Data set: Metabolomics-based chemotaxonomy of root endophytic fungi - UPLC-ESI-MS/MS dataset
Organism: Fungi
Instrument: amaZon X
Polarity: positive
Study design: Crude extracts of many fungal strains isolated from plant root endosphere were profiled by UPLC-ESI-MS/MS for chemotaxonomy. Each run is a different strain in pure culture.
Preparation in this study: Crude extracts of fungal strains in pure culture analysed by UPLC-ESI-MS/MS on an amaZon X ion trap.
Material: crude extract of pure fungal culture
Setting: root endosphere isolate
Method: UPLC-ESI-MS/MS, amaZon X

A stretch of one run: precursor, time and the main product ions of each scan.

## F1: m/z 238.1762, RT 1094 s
118.0367[3], 160.9662[5], 177.0791[4], 192.0592[10], 206.0307[100], 206.9544[3], 208.0529[3], 208.9038[7], 217.9773[9], 218.9425[11], 235.9640[13], 236.2600[4]

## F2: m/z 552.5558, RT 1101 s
359.8985[8], 361.8857[100], 362.8758[14], 455.2442[12], 471.6614[14], 472.4365[8], 473.2699[8], 473.7236[11], 490.2116[8], 490.6786[9], 491.2362[18], 491.7731[17], 492.3580[14], 493.0743[19], 493.8415[6], 495.3077[7], 523.3650[19], 523.5832[8]

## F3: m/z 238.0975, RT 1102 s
177.1046[7], 192.0558[9], 206.0493[100], 207.0810[4], 208.9635[7], 213.8542[9], 216.9581[12], 217.9633[20], 219.0049[9], 220.9316[4], 235.9405[20]

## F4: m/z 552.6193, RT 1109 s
359.8909[11], 361.9158[100], 362.8804[12], 455.1832[7], 490.8788[12], 491.2849[15], 492.0183[13], 492.3322[15], 493.0396[12], 493.5196[12], 493.9377[9], 494.2105[8], 495.7723[7], 497.1711[8], 522.0414[7], 523.1277[9], 523.4768[13], 523.8516[14]

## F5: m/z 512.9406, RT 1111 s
438.3532[35], 442.1545[42], 455.2178[100], 471.6931[59], 474.3439[47], 484.7197[69], 485.1548[41], 486.0539[73], 486.7943[38], 487.8301[37], 492.2981[77], 492.7043[46], 493.0243[68], 493.3852[39], 494.1788[45], 494.9265[42], 495.1742[46], 507.8180[39]

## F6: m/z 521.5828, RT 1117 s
203.0938[9], 366.1483[7], 367.2248[100], 368.1973[22], 385.2545[30], 386.1957[11], 475.7986[6], 496.1850[7], 499.1782[11], 499.4884[11], 499.7793[7], 502.1424[12], 502.5751[9], 503.1787[42], 504.1659[10], 504.5888[9], 511.4563[7], 512.4598[6]

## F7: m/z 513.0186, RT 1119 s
435.2016[57], 436.9238[62], 444.0743[75], 453.2588[55], 455.1407[50], 469.1795[52], 476.3090[55], 485.7384[53], 486.1449[74], 487.5023[58], 488.4525[65], 491.2960[50], 491.8337[54], 492.7103[100], 493.9149[50], 494.7310[73], 495.0935[74], 511.1409[54]

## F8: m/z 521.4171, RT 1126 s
172.1775[13], 201.1472[14], 367.2353[100], 368.1992[31], 385.1542[15], 460.3491[11], 483.0235[11], 492.8900[14], 497.4163[13], 498.4823[20], 500.1275[18], 500.8631[11], 502.4302[10], 503.2556[77], 504.2958[24], 508.6859[11], 511.7494[11], 518.8095[13]

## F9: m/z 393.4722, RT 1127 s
199.1097[6], 211.1295[10], 235.0841[9], 250.1532[8], 251.1568[25], 253.1257[10], 267.1464[33], 268.1552[100], 269.1869[37], 309.1672[7], 334.0932[8], 335.1656[17], 347.7841[6], 370.0610[6], 375.2639[11], 376.3000[25], 377.2780[6], 391.4544[6]

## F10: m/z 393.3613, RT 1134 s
199.1232[11], 211.1248[8], 251.1582[22], 265.1814[6], 267.0865[22], 267.3017[9], 268.1586[100], 269.1628[27], 308.1966[6], 311.2567[6], 323.1180[6], 334.1354[8], 335.1550[19], 347.9002[5], 374.2582[7], 375.2246[8], 376.2967[19], 377.2233[7]

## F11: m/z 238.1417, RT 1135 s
118.0134[23], 152.9281[9], 159.0222[7], 176.0232[3], 190.0668[4], 190.9726[9], 195.0477[5], 206.0356[100], 207.0931[9], 213.9123[4], 214.8852[5], 215.9282[5], 217.8873[5], 218.9233[18], 219.0974[12], 219.8797[5], 220.8283[4], 235.9396[7]

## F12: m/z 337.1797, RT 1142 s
143.0390[33], 144.0243[6], 173.9323[6], 189.0452[68], 205.1079[100], 206.0493[18], 221.0816[18], 231.0639[23], 232.1084[6], 238.0086[7], 249.0440[32], 266.0752[10], 267.0504[86], 268.0455[6], 278.9253[14], 293.8362[23], 319.1013[7], 330.0128[6]

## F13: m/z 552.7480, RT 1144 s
273.2720[40], 362.9418[59], 363.8676[41], 411.2718[73], 425.1273[35], 464.6857[62], 473.4901[33], 495.2373[30], 496.8008[52], 497.2114[31], 497.6592[89], 519.2092[59], 522.8975[86], 528.4595[75], 533.1473[60], 534.0495[100], 534.8650[30], 542.4598[31]

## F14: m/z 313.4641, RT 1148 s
111.1509[11], 123.1024[58], 137.1810[30], 138.1154[22], 141.0843[16], 151.1243[35], 165.2071[15], 203.1159[15], 219.1783[25], 221.2406[12], 238.2472[15], 239.2957[76], 256.8819[11], 257.2600[100], 275.7833[56], 278.2143[27], 286.9284[18], 291.0529[11]

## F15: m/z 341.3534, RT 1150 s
103.0796[25], 111.0858[55], 123.0907[46], 129.1055[21], 137.1091[47], 151.1153[48], 167.0839[43], 177.1717[24], 179.1775[21], 192.2404[25], 207.0837[17], 229.0528[17], 269.0826[17], 279.2719[18], 285.2751[100], 286.2092[49], 305.2406[26], 312.2405[17]

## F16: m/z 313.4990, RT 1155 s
123.0964[26], 145.1377[12], 151.1288[19], 159.1467[12], 165.0533[6], 174.1775[5], 191.1153[7], 196.0582[6], 201.1469[24], 239.0879[14], 239.9311[11], 256.0218[8], 257.2104[100], 258.2559[26], 267.1472[11], 274.8656[6], 287.1158[9], 296.1782[10]

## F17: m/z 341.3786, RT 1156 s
109.1166[81], 113.0394[59], 143.1158[20], 145.1153[29], 149.1156[67], 165.0798[52], 185.0844[64], 241.0556[26], 248.2399[24], 267.1572[49], 285.2616[100], 286.3216[37], 294.8072[32], 300.2094[28], 311.8657[31], 313.2715[28], 319.8033[24], 322.9908[20]

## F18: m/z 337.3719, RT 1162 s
115.0611[5], 143.0267[26], 144.0853[13], 189.0560[77], 190.0034[19], 192.1425[4], 205.0918[100], 206.0566[22], 221.0943[18], 231.0515[27], 232.0212[4], 249.0355[45], 250.0300[18], 267.0762[97], 268.0571[9], 279.2131[5], 287.2557[4], 319.0596[5]

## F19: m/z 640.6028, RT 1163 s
186.0120[14], 196.1163[100], 197.0255[11], 197.2095[17], 210.2192[10], 214.1907[48], 427.2699[40], 428.0848[9], 527.2506[29], 528.1248[10], 541.3695[14], 554.9621[14], 578.1781[12], 594.8680[10], 605.6173[24], 612.2614[23], 612.8671[12], 614.4985[9]
